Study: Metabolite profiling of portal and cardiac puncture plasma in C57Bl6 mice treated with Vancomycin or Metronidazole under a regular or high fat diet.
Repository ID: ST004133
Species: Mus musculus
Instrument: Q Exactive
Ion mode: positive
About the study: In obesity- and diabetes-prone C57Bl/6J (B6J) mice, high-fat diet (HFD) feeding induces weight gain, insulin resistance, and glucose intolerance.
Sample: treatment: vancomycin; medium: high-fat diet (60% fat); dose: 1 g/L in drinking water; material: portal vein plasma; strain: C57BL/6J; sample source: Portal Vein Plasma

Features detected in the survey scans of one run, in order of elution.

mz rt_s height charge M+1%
125.986 831 7.3e5 - -
171.148 831 4.8e5 - -
167.012 833 6.5e5 - -
79.021 837 2.3e6 - -
171.148 840 5.0e5 - -
79.021 843 2.2e6 - -
102.127 843 1.5e6 - -
167.012 843 6.3e5 - -
163.132 845 7.2e5 - -
167.012 845 6.0e5 - -
75.100 845 3.7e5 - -
125.986 846 7.2e5 - -
79.021 846 2.2e6 - -
100.075 846 1.8e5 - -
75.100 849 3.6e5 - -
143.154 851 2.9e5 - -
79.021 853 2.2e6 - -
125.986 853 7.4e5 - -
167.012 853 7.2e5 - -
171.148 853 5.2e5 - -
102.127 856 1.6e6 - -
135.101 856 2.4e5 - -
143.154 856 2.9e5 - -
167.012 857 6.5e5 - -
79.021 858 2.0e6 - -
171.148 860 5.1e5 - -
79.021 861 2.0e6 - -
79.021 861 2.2e6 - -
102.127 861 1.5e6 - -
167.012 870 6.6e5 - -
135.101 870 2.2e5 - -
125.986 871 7.1e5 - -
167.012 872 6.5e5 - -
139.122 873 1.8e5 - -
125.986 875 6.5e5 - -
167.012 875 6.2e5 - -
79.021 876 1.9e6 - -
125.986 881 7.2e5 - -
167.012 881 6.5e5 - -
171.148 881 4.8e5 - -
79.021 883 2.0e6 - -
100.075 884 1.9e5 - -
79.021 885 2.0e6 - -
171.148 886 4.7e5 - -
163.132 887 6.8e5 - -
167.012 887 6.5e5 - -
79.021 887 2.0e6 - -
79.021 891 2.0e6 - -
167.012 892 6.5e5 - -
167.012 894 6.4e5 - -
171.148 895 4.7e5 - -
135.101 896 2.3e5 - -
125.986 896 7.0e5 - -
79.021 898 2.1e6 - -
167.012 898 6.4e5 - -
171.148 899 4.5e5 - -
79.021 899 1.8e6 - -
171.148 903 4.5e5 - -
135.101 904 2.3e5 - -
167.012 904 6.2e5 - -
132.101 904 1.8e5 - -
79.021 907 1.8e6 - -
167.012 908 6.4e5 - -
206.151 913 4.2e5 - -
75.100 915 3.5e5 - -
79.021 916 1.8e6 - -
125.986 917 6.5e5 - -
171.148 921 4.9e5 - -
102.127 922 1.5e6 - -
167.012 922 6.5e5 - -
135.101 927 2.3e5 - -
102.127 927 1.4e6 - -
259.146 928 2.1e5 - -
79.021 930 1.7e6 - -
79.021 930 1.8e6 - -
79.021 938 1.5e6 - -
171.148 938 4.9e5 - -
125.986 938 6.9e5 - -
139.122 941 1.8e5 - -
167.012 945 6.3e5 - -
171.148 945 4.8e5 - -
135.101 946 2.4e5 - -
167.012 947 6.1e5 - -
171.148 949 4.5e5 - -
167.012 949 6.4e5 - -
75.099 951 3.6e5 - -
75.099 952 3.8e5 - -
171.148 953 4.5e5 - -
79.021 955 1.7e6 - -
102.127 955 1.5e6 - -
79.021 955 1.6e6 - -
75.099 956 4.1e5 - -
167.012 956 6.7e5 - -
167.012 958 5.9e5 - -
